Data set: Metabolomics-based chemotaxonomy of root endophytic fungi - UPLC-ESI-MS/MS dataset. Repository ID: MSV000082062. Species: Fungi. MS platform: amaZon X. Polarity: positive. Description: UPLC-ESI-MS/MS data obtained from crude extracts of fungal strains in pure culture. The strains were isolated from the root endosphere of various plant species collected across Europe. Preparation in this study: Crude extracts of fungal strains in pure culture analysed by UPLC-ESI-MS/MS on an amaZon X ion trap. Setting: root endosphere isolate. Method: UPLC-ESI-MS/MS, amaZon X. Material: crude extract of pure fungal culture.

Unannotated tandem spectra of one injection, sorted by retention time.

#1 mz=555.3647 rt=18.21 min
215.1010/38.8
329.2439/38.0
331.0351/36.5
371.1031/41.2
387.0922/52.7
475.3282/46.5
494.9276/36.8
526.5519/37.1
533.6241/53.8
534.2009/46.7
535.8956/61.5
536.4413/47.4
537.5332/100.0
539.1665/98.7

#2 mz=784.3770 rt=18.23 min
378.9795/54.3
408.0220/45.9
520.2219/55.6
589.3640/57.0
684.7450/79.6
721.7107/45.0
730.7734/43.5
742.6171/71.6
764.0107/78.4
764.3702/45.4
764.8818/100.0
766.3448/69.9
766.6871/57.8
767.2868/93.7

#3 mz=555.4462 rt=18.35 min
455.1297/79.8
466.6918/54.6
475.1204/98.8
475.8127/44.6
512.7072/46.7
514.0518/44.7
520.0573/53.6
525.6320/77.9
534.6089/47.4
536.3838/95.0
537.2537/54.6
537.7372/47.9
538.2249/45.5
539.0988/100.0

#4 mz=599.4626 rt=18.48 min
467.1882/59.5
484.1814/58.6
493.1268/88.6
509.1488/51.9
519.0151/79.1
519.6636/47.6
536.6525/59.1
537.2714/68.2
547.8342/50.6
551.9825/53.2
555.1808/100.0
555.3743/85.1
577.5290/83.5
580.6080/51.5

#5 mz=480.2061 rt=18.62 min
334.1365/5.1
378.2093/6.6
398.2571/7.3
401.2170/6.9
416.1928/5.1
426.2234/12.0
427.2851/5.6
442.1874/5.3
444.2559/50.4
445.2594/16.5
460.1907/17.5
461.2273/6.6
462.2587/100.0
463.2187/33.7

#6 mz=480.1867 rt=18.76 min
378.1491/3.8
398.2239/5.6
399.2196/3.0
401.2402/5.0
416.1859/5.2
426.2516/10.6
427.2378/3.0
442.1780/4.1
444.2015/43.6
445.2019/16.2
460.2209/18.5
461.2234/5.6
462.2163/100.0
463.2421/25.9

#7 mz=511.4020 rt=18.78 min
366.7424/44.1
405.1469/60.6
444.9984/82.5
446.9696/79.8
451.1159/90.9
467.1672/60.6
471.0608/65.7
481.0222/52.8
490.5797/53.7
494.1578/100.0
495.2229/66.2
495.8650/41.4
501.9704/60.4
509.6957/49.3

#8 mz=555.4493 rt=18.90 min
217.0221/28.5
455.2060/30.6
496.2076/48.5
496.9839/49.2
498.0887/29.6
511.1978/100.0
514.0221/33.8
515.2428/29.0
528.0120/39.0
530.7476/29.1
532.2932/49.3
534.8949/33.7
544.2047/36.0
552.6487/31.1

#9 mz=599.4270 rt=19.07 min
415.2717/27.2
420.1156/35.4
473.1468/30.0
493.2100/24.0
508.0694/37.9
523.1471/41.7
524.0229/100.0
525.6467/31.6
531.3341/37.4
534.0531/50.9
535.0758/54.0
551.8035/35.5
581.2958/74.8
582.4290/40.5

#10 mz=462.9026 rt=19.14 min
264.0513/6.2
264.9957/6.2
278.1404/7.0
398.2252/42.0
399.1887/8.1
400.2534/6.7
408.1324/9.8
410.1290/6.9
426.2491/33.2
427.1765/16.7
428.2488/29.8
444.2084/100.0
445.2036/47.3
446.2391/54.2

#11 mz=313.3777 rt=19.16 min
136.9775/30.2
170.1149/34.0
174.0843/35.8
187.0537/39.9
211.0531/28.6
219.1780/38.9
237.1155/25.2
240.0533/40.0
257.2551/94.2
267.1940/100.0
271.3032/34.8
291.7717/25.7
294.3032/35.0
295.2210/47.4

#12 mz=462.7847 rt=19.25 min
263.9709/5.9
278.1297/9.0
344.1635/5.5
398.2499/49.7
399.2438/21.8
400.1939/14.2
408.1652/19.4
410.2369/10.9
426.2344/17.9
427.2283/10.2
428.2554/36.9
444.2350/100.0
445.2513/28.4
446.1974/36.5

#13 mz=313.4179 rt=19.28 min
109.1014/92.3
121.1154/39.5
121.9905/47.5
124.9906/42.4
151.0702/51.5
155.0218/50.9
164.9642/42.7
173.0221/40.5
180.0216/41.1
238.8996/100.0
256.9925/67.0
257.1765/54.6
292.9910/59.4
295.0353/81.8

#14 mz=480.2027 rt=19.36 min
172.2089/39.7
184.0530/57.8
187.0161/6.5
241.0840/46.4
322.1155/59.2
378.0529/16.8
416.1547/29.3
426.2433/26.8
427.1042/2.3
444.2533/75.3
462.1029/100.0
462.3753/52.7
463.1396/96.2
